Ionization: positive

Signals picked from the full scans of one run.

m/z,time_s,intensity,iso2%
560.528,929,3.0e1,-
113.971,929,2.2e1,-
523.503,929,1.7e1,-
244.895,929,1.6e1,-
684.663,929,1.6e1,-
597.625,929,1.5e1,-
765.482,929,1.2e1,-
247.881,929,9.1e0,-
590.575,929,4.7e1,-
548.517,929,4.1e1,-
650.655,929,3.9e1,-
245.888,929,3.5e1,-
600.566,929,3.2e1,-
563.544,929,2.2e1,-
571.481,929,2.0e1,-
103.963,929,1.8e1,-
518.481,929,1.5e1,-
606.605,930,4.6e1,-
484.484,930,2.4e1,-
586.542,930,2.4e1,-
663.660,930,1.8e1,-
873.424,930,1.8e1,-
628.581,930,2.4e1,-
664.680,930,2.3e1,-
661.649,930,1.9e1,-
505.255,930,1.0e1,-
105.960,930,9.1e0,-
594.606,931,4.8e1,-
602.569,931,4.3e1,-
840.496,931,2.1e1,-
497.500,931,1.7e1,-
643.597,931,1.6e1,-
137.967,931,1.5e1,-
136.028,931,1.2e1,-
862.495,931,1.1e1,-
217.105,931,9.1e0,-
520.493,932,3.2e1,-
561.525,932,2.8e1,-
633.610,932,2.7e1,-
482.474,932,2.3e1,-
696.650,932,1.8e1,-
840.508,932,1.7e1,-
110.975,932,1.2e1,-
530.490,932,1.0e1,-
648.642,932,3.9e1,-
496.491,932,3.1e1,-
586.527,932,3.0e1,-
927.249,932,1.7e1,-
524.522,933,4.8e1,-
526.533,933,3.5e1,-
596.608,933,3.0e1,-
556.591,933,1.6e1,-
659.656,933,1.5e1,-
244.890,933,1.2e1,-
646.630,933,4.6e1,-
622.632,933,3.5e1,-
676.677,933,3.0e1,-
658.621,933,2.5e1,-
429.311,933,1.5e1,-
504.462,933,1.4e1,-
588.556,934,4.1e1,-
632.618,934,3.5e1,-
560.519,934,3.4e1,-
532.495,934,2.5e1,-
645.629,934,1.9e1,-
113.965,934,1.8e1,-
541.555,934,1.8e1,-
684.651,934,1.5e1,-
556.470,934,1.4e1,-
124.968,934,1.1e1,-
456.463,934,1.0e1,-
519.481,934,8.4e0,-
245.884,934,3.4e1,-
672.636,934,3.0e1,-
663.471,934,1.8e1,-
509.480,934,1.7e1,-
590.574,935,4.2e1,-
284.916,935,3.3e1,-
603.566,935,2.6e1,-
537.524,935,2.5e1,-
611.629,935,1.8e1,-
587.551,935,1.7e1,-
835.540,935,1.4e1,-
700.677,935,1.1e1,-
532.485,935,2.1e1,-
716.705,935,1.9e1,-
506.483,935,1.7e1,-
158.964,935,1.4e1,-
790.620,935,1.0e1,-
554.570,936,4.9e1,-
574.534,936,4.7e1,-
580.588,936,4.6e1,-
549.529,936,1.9e1,-
645.612,936,1.9e1,-
523.501,936,1.7e1,-
480.454,936,1.6e1,-
341.265,936,1.1e1,-
693.627,936,1.0e1,-
636.646,936,4.1e1,-
638.648,936,3.4e1,-
674.659,936,2.9e1,-
549.520,936,2.8e1,-
702.696,936,2.3e1,-
654.593,936,2.1e1,-
105.958,936,1.3e1,-
710.670,936,1.0e1,-
610.626,937,3.7e1,-
617.422,937,2.7e1,-
513.525,937,1.5e1,-
493.455,937,1.4e1,-
660.634,937,3.7e1,-
591.577,937,3.7e1,-
834.544,937,3.4e1,-
553.559,937,3.0e1,-
605.581,937,3.0e1,-
647.630,937,2.4e1,-
494.472,937,2.2e1,-
653.664,937,1.7e1,-
100.958,937,1.5e1,-
787.460,937,8.1e0,-
186.987,938,4.7e1,-
588.552,938,3.8e1,-
525.521,938,2.6e1,-
621.623,938,2.4e1,-
666.674,938,2.1e1,-
690.701,938,2.1e1,-
573.542,938,2.0e1,-
470.476,938,1.5e1,-
117.971,938,1.2e1,-
633.423,938,1.0e1,-
540.551,938,4.8e1,-
546.508,938,3.0e1,-
511.512,938,2.3e1,-
677.675,938,1.7e1,-
618.424,938,1.4e1,-
638.660,939,3.5e1,-
577.550,939,3.1e1,-
500.520,939,1.7e1,-
102.509,939,9.1e0,-
526.541,939,3.2e1,-
544.490,939,2.3e1,-
687.645,939,1.9e1,-
533.487,939,1.5e1,-
742.744,939,9.6e0,-
648.651,940,4.7e1,-
616.585,940,3.9e1,-
508.488,940,3.2e1,-
570.598,940,1.8e1,-
684.626,940,1.5e1,-
720.750,940,1.4e1,-
636.651,940,4.5e1,-
660.644,940,3.2e1,-
633.628,940,2.1e1,-
675.671,940,1.8e1,-
556.591,940,1.5e1,-
685.637,940,1.2e1,-
536.527,941,4.7e1,-
650.664,941,4.1e1,-
510.504,941,3.7e1,-
223.993,941,3.6e1,-
567.568,941,3.3e1,-
676.676,941,3.0e1,-
555.568,941,2.4e1,-
484.400,941,2.2e1,-
429.403,941,2.2e1,-
615.561,941,2.2e1,-
547.499,941,1.5e1,-
171.153,941,9.9e0,-
606.600,941,4.7e1,-
581.592,941,3.5e1,-
494.463,941,2.5e1,-
672.654,941,2.2e1,-
601.545,941,1.7e1,-
453.794,941,1.5e1,-
544.475,941,1.2e1,-
445.319,941,1.2e1,-
618.594,942,4.4e1,-
662.664,942,3.0e1,-
674.647,942,2.8e1,-
861.482,942,1.6e1,-
440.365,942,1.4e1,-
620.615,942,4.5e1,-
509.495,942,1.5e1,-
548.523,943,4.5e1,-
624.640,943,4.4e1,-
583.602,943,2.4e1,-
559.505,943,1.6e1,-
751.514,943,1.3e1,-
588.559,943,3.9e1,-
678.693,943,2.4e1,-
114.015,943,2.1e1,-
661.639,943,2.0e1,-
506.480,943,2.0e1,-
313.256,943,1.8e1,-
744.729,943,1.5e1,-
526.533,944,3.7e1,-
572.519,944,3.0e1,-
575.543,944,2.9e1,-
567.563,944,2.7e1,-
103.957,944,2.0e1,-
522.504,944,4.2e1,-
496.486,944,3.1e1,-
841.521,944,2.7e1,-
586.544,944,2.5e1,-
645.603,944,2.3e1,-
142.996,944,2.0e1,-
138.985,944,2.0e1,-
521.483,944,1.6e1,-
100.961,944,1.6e1,-
540.544,945,4.9e1,-
607.601,945,3.2e1,-
600.551,945,2.7e1,-
494.477,945,2.1e1,-
357.262,945,1.7e1,-
509.340,945,1.6e1,-
101.971,945,1.1e1,-
614.580,945,3.0e1,-
663.657,945,2.5e1,-
715.200,945,2.4e1,-
453.788,945,2.1e1,-
716.716,945,1.6e1,-
158.965,945,1.5e1,-
740.714,945,1.2e1,-
534.510,946,3.5e1,-
509.474,946,1.1e1,-
473.346,946,1.1e1,-
590.576,946,4.8e1,-
632.612,946,4.7e1,-
591.570,946,4.2e1,-
579.575,946,3.6e1,-
512.531,946,3.2e1,-
589.549,946,2.9e1,-
141.962,946,2.8e1,-
658.634,946,2.8e1,-
560.516,947,3.4e1,-
546.512,947,3.2e1,-
663.674,947,2.1e1,-
413.283,947,2.0e1,-
861.491,947,1.9e1,-
112.092,947,1.7e1,-
718.712,947,1.7e1,-
527.547,947,1.6e1,-
244.890,947,1.2e1,-
588.552,947,4.5e1,-
551.541,947,3.2e1,-
642.607,947,2.8e1,-
649.658,947,2.4e1,-
101.010,947,2.0e1,-
938.606,947,1.9e1,-
689.675,947,1.8e1,-
640.584,947,1.7e1,-
519.463,947,1.7e1,-
673.657,947,1.1e1,-
632.618,948,4.7e1,-
624.634,948,4.3e1,-
525.525,948,2.7e1,-
700.673,948,2.3e1,-
927.247,948,1.9e1,-
693.705,948,1.5e1,-
839.503,948,4.7e1,-
141.990,948,4.1e1,-
602.573,948,4.1e1,-
526.542,948,3.2e1,-
508.488,948,3.0e1,-
549.520,948,2.6e1,-
523.517,948,2.5e1,-
569.583,948,2.1e1,-
641.598,948,1.8e1,-
571.490,948,1.7e1,-
703.708,948,1.4e1,-
146.986,949,3.5e1,-
840.495,949,3.1e1,-
577.559,949,2.8e1,-
407.330,949,2.7e1,-
496.480,949,2.7e1,-
357.270,949,2.5e1,-
629.582,949,2.4e1,-
520.487,949,2.3e1,-
506.462,949,2.3e1,-
142.992,949,2.2e1,-
484.486,949,2.2e1,-
704.712,949,2.0e1,-
470.480,949,1.8e1,-
668.616,949,1.5e1,-
561.522,949,2.4e1,-
656.605,949,2.4e1,-
354.200,949,2.2e1,-
492.458,949,2.0e1,-
661.634,949,1.7e1,-
241.894,949,1.3e1,-
540.552,950,4.8e1,-
664.672,950,4.7e1,-
616.583,950,3.8e1,-
553.551,950,3.4e1,-
603.565,950,3.0e1,-
600.549,950,2.7e1,-
813.445,950,9.4e0,-
645.602,950,2.4e1,-
145.958,951,3.5e1,-
670.620,951,2.3e1,-
527.535,951,2.3e1,-
535.511,951,2.2e1,-
624.645,951,4.7e1,-
551.546,951,3.8e1,-
560.530,951,3.3e1,-
589.560,951,3.2e1,-
690.682,951,2.9e1,-
140.963,951,1.8e1,-
456.466,951,1.3e1,-
415.303,951,1.2e1,-
486.509,951,9.1e0,-
591.561,952,4.3e1,-
595.599,952,4.2e1,-
567.577,952,4.1e1,-
678.694,952,3.0e1,-
245.885,952,2.6e1,-
715.206,952,2.1e1,-
497.488,952,2.1e1,-
532.488,952,1.9e1,-
835.539,952,1.8e1,-
113.968,952,1.3e1,-
630.605,952,3.8e1,-
662.663,952,3.8e1,-
619.601,952,3.4e1,-
443.339,952,2.2e1,-
542.575,952,2.2e1,-
587.523,952,1.9e1,-
500.528,952,1.6e1,-
241.888,952,1.4e1,-
102.092,952,1.2e1,-
473.367,952,1.2e1,-
708.519,952,9.2e0,-
581.586,953,3.3e1,-
689.688,953,1.8e1,-
517.452,953,1.5e1,-
635.644,953,2.7e1,-
339.356,953,2.2e1,-
689.662,953,1.8e1,-
664.661,954,3.7e1,-
508.487,954,3.6e1,-
623.613,954,3.0e1,-
598.638,954,2.4e1,-
783.590,954,1.6e1,-
115.965,954,1.6e1,-
650.655,954,4.8e1,-
532.476,954,1.8e1,-
714.697,954,1.8e1,-
492.469,954,1.5e1,-
716.195,954,1.2e1,-
678.680,955,4.0e1,-
642.603,955,3.0e1,-
407.334,955,2.7e1,-
667.677,955,1.9e1,-
286.909,955,1.2e1,-
384.348,955,3.5e1,-
631.594,955,3.1e1,-
146.984,955,2.8e1,-
628.589,955,2.7e1,-
284.913,955,2.3e1,-
341.274,955,1.4e1,-
582.596,956,4.7e1,-
610.632,956,4.4e1,-
645.609,956,2.6e1,-
684.635,956,2.0e1,-
677.683,956,1.9e1,-
662.670,956,4.5e1,-
548.527,956,3.4e1,-
549.518,956,3.0e1,-
508.494,956,2.9e1,-
670.625,956,2.9e1,-
401.296,956,2.8e1,-
520.492,956,2.6e1,-
758.561,956,2.1e1,-
706.723,956,2.0e1,-
668.605,956,2.0e1,-
840.510,957,3.0e1,-
595.602,957,2.9e1,-
556.465,957,1.3e1,-
543.569,957,1.1e1,-
436.376,957,1.0e1,-
605.580,957,4.9e1,-
616.590,957,4.5e1,-
577.561,957,3.6e1,-
813.515,957,3.0e1,-
339.347,957,2.3e1,-
544.481,957,1.8e1,-
285.305,958,3.8e1,-
498.509,958,3.3e1,-
512.520,958,3.3e1,-
688.667,958,2.9e1,-
546.503,958,2.8e1,-
528.555,958,1.8e1,-
136.025,958,1.5e1,-
101.009,958,1.3e1,-
244.888,958,1.0e1,-
526.540,958,3.8e1,-
140.999,958,3.8e1,-
834.562,958,3.7e1,-
575.528,958,3.0e1,-
680.697,958,2.8e1,-
